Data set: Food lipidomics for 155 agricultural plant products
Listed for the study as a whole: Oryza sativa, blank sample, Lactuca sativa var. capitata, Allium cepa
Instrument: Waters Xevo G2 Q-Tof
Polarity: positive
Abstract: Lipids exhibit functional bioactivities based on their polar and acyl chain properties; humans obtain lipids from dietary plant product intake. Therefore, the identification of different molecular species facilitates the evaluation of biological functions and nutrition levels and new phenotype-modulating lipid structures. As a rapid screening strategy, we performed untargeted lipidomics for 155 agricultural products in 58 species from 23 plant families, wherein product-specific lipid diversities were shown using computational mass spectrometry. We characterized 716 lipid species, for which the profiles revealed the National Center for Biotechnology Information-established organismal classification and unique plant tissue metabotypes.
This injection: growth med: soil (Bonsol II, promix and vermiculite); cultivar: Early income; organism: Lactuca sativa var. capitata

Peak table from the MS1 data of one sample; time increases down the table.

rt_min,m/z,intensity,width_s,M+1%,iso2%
0.49,213.096,6.1e2,2,-,-
0.49,213.147,3.5e2,2,-,-
0.49,315.083,7.4e2,1,-,-
0.49,147.933,6.8e2,1,-,-
0.49,195.143,5.5e2,3,-,-
0.49,219.171,3.5e2,2,-,-
0.49,197.115,4.1e2,2,-,-
0.49,184.104,3.4e2,2,-,-
0.49,119.085,3.1e2,2,-,-
0.50,146.974,3.3e2,2,-,-
0.50,284.163,5.8e2,2,-,-
0.50,237.117,4.1e2,1,-,-
0.51,284.158,4.4e2,2,-,-
0.51,211.130,3.1e2,2,-,-
0.51,184.092,6.5e2,1,-,-
0.51,237.141,4.8e2,3,-,-
0.52,190.956,7.8e2,2,-,-
0.52,155.972,4.4e2,3,-,-
0.52,196.995,4.1e2,1,-,-
0.52,146.984,3.9e2,1,-,-
0.52,199.177,1.1e3,3,-,-
0.52,221.150,6.5e2,3,-,-
0.52,215.160,5.2e2,4,-,-
0.53,225.146,4.0e2,1,-,-
0.53,144.981,1.0e3,8,-,-
0.54,147.116,6.6e2,4,-,-
0.54,331.214,4.0e2,1,-,-
0.54,131.106,3.6e2,2,-,-
0.54,182.985,3.2e2,4,-,-
0.54,249.207,8.7e2,2,-,-
0.54,147.931,6.7e2,7,-,-
0.54,197.158,3.6e2,2,-,-
0.55,327.009,6.0e2,4,-,-
0.55,235.168,7.5e2,1,-,-
0.55,137.059,4.7e2,3,-,-
0.55,211.163,3.3e2,2,-,-
0.56,175.112,4.5e2,4,-,-
0.56,329.002,9.1e2,4,-,-
0.57,198.186,1.2e3,5,16,-
0.57,204.139,5.6e2,6,-,-
0.57,239.167,4.4e2,2,-,-
0.57,146.981,6.8e2,3,-,-
0.58,170.126,4.5e2,2,-,-
0.59,118.085,4.0e2,7,-,-
0.60,170.130,4.5e2,2,-,-
0.60,182.985,3.7e2,3,-,-
0.61,155.973,4.4e2,4,-,-
0.63,190.956,5.4e2,5,-,-
0.64,185.106,8.6e2,7,-,-
0.65,155.977,4.3e2,3,-,-
0.67,275.278,3.9e2,1,-,-
0.68,197.001,6.9e2,3,-,-
0.68,184.099,5.6e2,5,-,-
0.68,213.149,1.6e3,6,-,-
0.68,274.273,1.0e3,8,-,-
0.68,188.956,7.6e2,8,-,-
0.70,199.168,5.1e2,2,-,-
0.72,227.126,3.4e2,3,-,-
0.72,207.153,3.1e2,2,-,-
0.72,203.036,4.2e2,7,-,-
0.73,182.986,5.3e2,2,-,-
0.73,155.972,3.1e2,10,-,-
0.73,149.931,6.9e2,2,-,-
0.73,195.133,5.3e2,6,-,-
0.73,230.245,4.3e2,4,-,-
0.73,181.122,9.6e2,8,-,-
0.74,195.139,4.6e2,7,-,-
0.74,207.160,4.3e2,2,-,-
0.74,218.154,4.4e2,3,-,-
0.75,190.958,9.0e2,5,-,-
0.75,274.278,5.1e2,2,15,-
0.75,228.067,1.1e3,9,-,-
0.75,147.932,7.5e2,9,-,-
0.76,184.099,8.4e2,6,-,-
0.76,118.086,3.8e2,5,-,-
0.76,279.101,3.7e2,3,-,-
0.78,185.106,7.8e2,5,-,-
0.82,197.000,4.0e2,5,-,-
0.82,188.958,6.6e2,4,-,-
0.82,199.172,3.3e2,8,-,-
0.83,288.287,9.7e2,5,32,-
0.84,170.127,3.2e2,5,-,-
0.84,271.183,3.1e2,4,-,-
0.85,155.977,3.2e2,4,-,-
0.86,182.983,3.5e2,6,-,-
0.87,163.067,3.4e2,2,-,-
0.88,209.188,6.2e2,5,-,-
0.88,188.953,5.6e2,2,-,-
0.89,146.982,3.9e2,4,-,-
0.89,217.106,3.7e2,2,-,-
0.89,275.204,1.2e3,2,-,-
0.89,144.984,1.0e3,5,-,-
0.89,149.931,8.1e2,4,-,-
0.90,163.076,6.2e2,7,-,-
0.90,270.199,4.1e2,2,-,-
0.90,190.960,4.5e2,6,-,-
0.91,153.126,6.1e2,5,-,-
0.91,188.958,5.7e2,5,-,-
0.91,135.118,4.4e2,4,-,-
0.92,181.123,1.5e3,7,-,-
0.92,325.245,4.6e2,7,-,-
0.93,493.351,3.2e2,2,-,-
0.94,436.295,9.2e2,8,-,-
0.94,299.177,8.8e2,6,-,-
0.94,311.162,3.4e2,3,-,-
0.95,454.327,1.1e3,8,-,-
0.95,317.194,1.1e3,8,-,-
0.95,191.181,3.5e2,7,-,-
0.96,155.971,3.7e2,4,-,-
0.96,294.213,1.3e3,9,-,-
0.98,317.199,1.2e3,7,-,-
0.98,188.960,4.9e2,4,-,-
1.00,300.180,3.4e2,4,-,-
1.01,197.004,4.8e2,5,-,-
1.01,265.217,4.8e2,5,-,-
1.02,277.182,4.2e2,6,-,-
1.02,199.168,3.5e2,7,-,-
1.04,190.955,7.3e2,4,-,-
1.04,171.153,5.7e2,2,-,-
1.05,304.283,3.1e2,1,-,-
1.05,297.086,3.0e2,1,-,-
1.05,599.416,5.2e2,2,-,-
1.06,190.961,7.8e2,2,-,-
1.06,170.129,6.2e2,6,-,-
1.07,309.221,3.3e2,1,-,-
1.07,265.221,4.2e2,2,-,-
1.07,118.080,3.7e2,2,-,-
1.08,599.396,6.8e2,2,-,-
1.08,146.982,3.7e2,5,-,-
1.08,170.125,3.2e2,2,-,-
1.09,385.215,4.1e2,2,-,-
1.09,391.268,3.7e2,2,-,-
1.10,297.200,7.4e2,2,-,-
1.11,599.406,1.1e3,4,-,-
1.12,601.425,3.1e2,3,-,-
1.13,144.983,7.8e2,7,-,-
1.13,146.978,6.5e2,2,-,-
1.13,347.241,4.9e2,4,-,-
1.13,171.142,3.4e2,2,-,-
1.14,599.411,1.1e3,4,-,-
1.14,600.402,6.2e2,5,-,-
1.14,149.028,5.5e2,1,-,-
1.14,171.150,3.2e2,5,-,-
1.15,391.257,3.3e2,2,-,-
1.15,297.195,1.3e3,6,33,-
1.15,235.172,5.0e2,6,-,-
1.16,149.929,7.0e2,4,-,-
1.17,144.976,6.1e2,1,-,-
1.18,373.253,4.5e2,3,-,-
1.19,277.218,1.2e3,5,-,-
1.20,188.958,9.1e2,12,-,-
1.20,316.327,5.1e2,2,-,-
1.20,326.149,5.1e2,2,-,-
1.20,267.185,4.0e2,2,-,-
1.21,295.097,4.1e2,2,-,-
1.21,147.924,4.1e2,3,-,-
1.22,277.214,1.3e3,7,-,-
1.22,695.380,3.6e2,2,-,-
1.22,437.371,5.0e2,3,-,-
1.22,170.130,6.5e2,2,-,-
1.22,331.104,6.3e2,2,-,-
1.23,295.103,3.5e2,3,-,-
1.23,497.314,3.4e2,3,-,-
1.23,354.264,3.3e2,3,-,-
1.23,699.353,1.2e3,3,-,-
1.23,659.362,3.2e2,1,-,-
1.24,235.043,1.4e3,4,-,-
1.24,311.116,1.0e3,2,-,-
1.24,235.045,1.4e3,5,-,-
1.24,211.109,4.0e2,3,-,-
1.25,190.955,8.5e2,3,-,-
1.25,200.201,7.8e2,6,-,-
1.25,162.069,3.0e2,2,-,-
1.25,275.196,6.4e2,2,-,-
1.25,207.052,5.3e2,5,-,-
1.25,340.163,4.1e2,2,-,-
1.26,695.394,5.2e2,2,-,-
1.26,191.068,3.9e2,2,-,-
1.26,696.412,3.0e2,3,-,-
1.26,259.185,3.0e2,1,-,-
1.27,205.084,1.3e3,2,-,-
1.27,265.143,1.1e3,3,-,-
1.27,599.414,7.6e2,4,48,-
1.27,300.988,6.1e2,3,24,-
1.27,699.347,5.9e2,3,-,-
1.28,326.144,8.3e2,4,-,-
1.28,331.100,8.1e2,5,-,-
1.28,211.108,5.2e2,2,-,-
1.28,191.071,4.9e2,2,-,-
1.28,200.205,3.4e2,3,-,-
1.29,167.033,6.2e2,4,-,-
1.29,272.296,5.3e2,1,-,-
1.29,155.046,3.9e2,5,-,-
1.29,190.959,8.0e2,9,-,-
1.29,300.994,6.5e2,1,-,-
1.29,301.140,4.3e2,3,-,-
1.30,147.933,7.3e2,5,-,-
1.30,209.082,9.4e2,6,-,-
1.31,316.317,4.7e2,2,-,-
1.31,353.276,4.6e2,2,-,-
1.31,353.267,8.1e2,6,-,-
1.31,280.166,5.7e2,2,-,-
1.31,383.258,3.4e2,2,-,-
1.32,170.133,3.6e2,2,-,-
1.32,699.357,8.1e2,5,-,-
1.32,251.133,5.6e2,3,-,-
1.33,265.145,1.1e3,2,-,-
1.33,283.183,4.1e2,4,-,-
1.33,129.103,3.3e2,2,-,-
1.33,146.982,3.0e2,3,-,-
1.34,197.001,4.9e2,7,-,-
1.35,633.394,3.3e2,4,-,-
1.35,699.343,3.2e2,3,-,-
1.36,190.959,7.1e2,6,-,-
1.36,316.323,4.6e2,2,-,-
1.36,599.422,4.6e2,2,-,-
1.36,316.316,9.7e2,4,-,-
1.37,619.426,3.0e2,2,-,-
1.38,1000.069,1.5e3,1,-,-
1.38,190.957,8.4e2,2,-,-
1.38,423.315,3.1e2,1,-,-
1.38,188.959,7.5e2,17,-,-
1.39,170.132,3.8e2,4,-,-
1.39,602.432,6.1e2,2,-,-
1.39,187.133,3.6e2,2,-,-
1.40,999.302,1.4e3,1,151,-
1.40,144.982,9.6e2,1,-,-
1.41,618.428,6.0e2,6,-,-
1.41,181.125,3.7e2,3,-,-
1.41,147.931,6.8e2,6,-,-
1.41,476.269,4.0e2,2,-,-
1.42,601.424,9.2e2,8,-,-
1.42,1333.056,4.5e2,1,-,-
1.42,170.127,4.5e2,2,-,-
1.42,600.415,6.2e2,3,-,-
1.42,169.081,3.5e2,1,-,-
1.42,618.414,3.3e2,3,-,-
1.43,1000.551,8.2e2,4,-,-
1.43,197.004,4.2e2,3,-,-
1.43,1332.734,3.1e2,4,-,-
1.44,518.318,1.4e3,4,-,-
1.44,199.162,5.9e2,1,-,-
1.44,181.120,3.7e2,2,-,-
1.45,599.401,8.2e2,2,-,-
1.45,316.287,4.0e2,3,-,-
1.45,149.932,8.8e2,3,-,-
1.45,277.219,6.2e2,5,-,-
1.45,144.979,6.7e2,3,-,-
1.46,321.244,5.0e2,2,-,-
1.47,301.223,3.2e2,3,-,-
1.48,498.320,1.1e3,6,-,-
1.48,147.934,4.7e2,4,-,-
1.48,588.377,4.4e2,6,-,-
1.48,149.026,3.7e2,11,-,-
1.49,574.388,9.6e2,5,-,-
1.49,516.313,3.3e2,5,-,-
1.51,534.360,5.5e2,6,-,-
1.51,554.281,4.3e2,11,-,-
1.51,621.217,3.9e2,6,-,-
1.52,1052.577,8.6e2,4,-,-
1.52,573.372,5.8e2,5,-,-
1.52,118.086,3.1e2,4,-,-
1.53,197.008,3.7e2,5,-,-
1.53,149.021,3.3e2,7,-,-
1.54,602.391,6.8e2,5,-,-
1.54,170.133,3.8e2,4,-,-
1.55,996.570,3.0e2,5,-,-
1.56,995.552,1.1e3,4,85,-
1.56,560.381,8.1e2,8,24,-
1.56,600.417,4.1e2,6,-,-
1.57,583.411,1.6e3,10,-,-
1.57,995.809,1.3e3,8,65,-
1.57,574.398,9.6e2,4,-,-
1.57,522.341,5.3e2,9,-,-
1.58,560.370,8.2e2,4,24,-
1.58,573.362,5.9e2,5,51,-
1.59,618.425,8.1e2,7,-,-
1.59,197.002,3.2e2,10,-,-
1.62,479.305,3.7e2,4,-,-
1.62,547.368,3.1e2,4,34,-
1.64,601.426,1.3e3,11,57,-
1.64,585.428,3.6e2,5,-,-
1.64,342.296,6.5e2,4,-,-
1.64,600.426,3.4e2,5,-,-
1.65,404.232,7.1e2,3,-,-
1.65,712.486,3.9e2,1,-,-
1.66,318.304,3.7e2,4,-,-
1.66,328.282,3.3e2,3,-,-
1.66,139.047,3.9e2,3,-,-
1.66,425.219,3.6e2,3,-,-
1.66,714.510,3.2e2,4,-,-
1.67,952.554,5.9e2,2,-,-
1.68,601.443,7.3e2,6,-,-
1.68,188.962,5.8e2,3,-,-
1.68,170.134,3.8e2,3,-,-
1.68,951.820,3.4e2,1,-,-
1.68,287.222,4.9e2,1,-,-
1.69,146.980,3.1e2,2,-,-
1.69,170.130,5.0e2,2,-,-
1.70,228.233,1.3e3,4,-,-
1.70,674.439,5.2e2,2,-,-
1.70,181.124,4.6e2,5,-,-
1.71,188.958,5.7e2,2,-,-
1.71,585.415,4.1e2,2,-,-
1.71,391.277,3.0e2,4,-,-
1.71,617.426,4.6e2,2,-,-
1.71,985.053,4.3e2,2,-,-
1.71,408.263,3.4e2,2,-,-
1.71,600.419,5.0e2,3,-,-
1.71,479.298,4.0e2,2,-,-
1.71,988.807,3.0e2,4,-,-
1.72,952.286,3.5e2,2,-,-
1.72,302.305,1.3e3,4,-,-
1.72,149.932,8.5e2,12,-,-
1.72,619.440,8.0e2,2,-,-
1.72,199.172,3.9e2,6,-,-
1.72,984.802,3.5e2,2,-,-
1.72,679.455,3.1e2,2,-,-
1.73,989.822,4.9e2,3,-,-
1.73,632.396,3.8e2,3,-,-
1.74,478.292,1.6e3,4,-,-
1.74,538.351,6.0e2,3,-,-
1.74,144.982,9.9e2,1,-,-
1.75,855.537,9.9e2,2,-,-
1.75,584.410,7.2e2,5,-,-
1.75,428.209,6.9e2,5,-,-
1.75,617.411,6.9e2,3,-,-
1.75,893.499,4.7e2,2,-,-
1.75,989.054,4.5e2,3,-,-
1.75,326.381,4.5e2,2,-,-
1.75,887.536,3.7e2,2,63,-
1.75,295.186,1.5e3,2,-,-
1.75,583.349,1.0e3,5,-,-
1.75,183.173,8.4e2,7,-,-
1.75,147.932,8.3e2,17,-,-
1.75,174.127,8.3e2,6,-,-
1.75,243.232,7.8e2,4,-,-
1.75,615.404,7.3e2,3,-,-
1.75,714.498,5.9e2,4,-,-
1.75,522.350,3.9e2,2,-,-
1.75,1318.748,3.2e2,2,-,-
1.76,291.233,9.1e2,5,-,-
1.76,589.366,7.3e2,4,-,-
1.76,368.151,4.1e2,5,35,-
1.76,146.978,3.9e2,2,-,-
1.76,599.411,3.5e2,1,-,-
1.76,479.293,3.4e2,3,-,-
1.76,409.176,8.6e2,4,-,-
1.76,856.542,5.1e2,4,-,-
1.76,317.172,3.3e2,2,-,-
1.76,658.371,8.8e2,4,-,-
1.76,690.494,6.7e2,3,-,-
1.76,909.456,6.5e2,2,-,-
1.76,856.557,4.8e2,4,-,-
1.76,356.279,4.4e2,1,-,-
1.76,910.472,3.3e2,2,-,-
1.76,620.434,3.2e2,6,-,-
1.77,602.433,6.5e2,6,-,-
1.77,402.353,5.2e2,4,-,-
1.77,261.239,3.4e2,1,-,-
1.78,539.322,9.5e2,5,-,-
1.78,603.408,8.1e2,6,-,-
1.78,848.502,5.6e2,3,-,-
1.78,411.177,4.7e2,4,-,-
1.79,539.312,1.5e3,4,-,-
1.79,509.277,8.8e2,4,-,-
1.79,499.330,7.3e2,4,-,-
1.79,521.339,6.8e2,5,-,-
1.79,263.237,6.0e2,5,-,-
1.79,512.419,4.7e2,5,-,-
1.79,634.412,3.2e2,6,-,-
1.79,575.368,3.1e2,6,-,-
1.79,688.478,3.1e2,7,-,-
1.81,597.381,5.4e2,4,-,-
1.81,620.405,3.1e2,7,-,-
1.81,533.363,3.1e2,5,-,-
1.82,518.335,1.1e3,6,-,-
1.82,337.273,8.2e2,4,-,-
1.82,468.386,5.8e2,4,-,-
1.82,672.414,5.4e2,5,-,-
1.82,677.391,3.8e2,4,-,-
1.83,331.284,4.6e2,3,-,-
1.83,469.397,3.1e2,5,-,-
1.84,999.315,1.5e3,3,48,21
1.84,1328.748,9.7e2,3,-,-
1.84,985.058,7.3e2,6,-,-
1.84,424.357,5.8e2,3,-,-
1.84,615.241,5.1e2,4,-,-
1.84,1001.553,3.7e2,4,-,-
1.84,913.504,3.5e2,2,-,-
1.84,182.986,3.2e2,4,-,-
1.85,999.557,1.2e3,3,65,-
1.85,985.303,1.1e3,4,76,-
1.85,149.935,8.5e2,5,-,-
1.85,1000.045,6.6e2,4,-,-
1.85,999.032,3.4e2,3,-,-
1.86,985.545,5.9e2,3,-,-
1.86,986.039,3.3e2,3,-,-
1.87,985.560,1.2e3,3,-,-
1.88,520.340,5.8e2,4,-,-
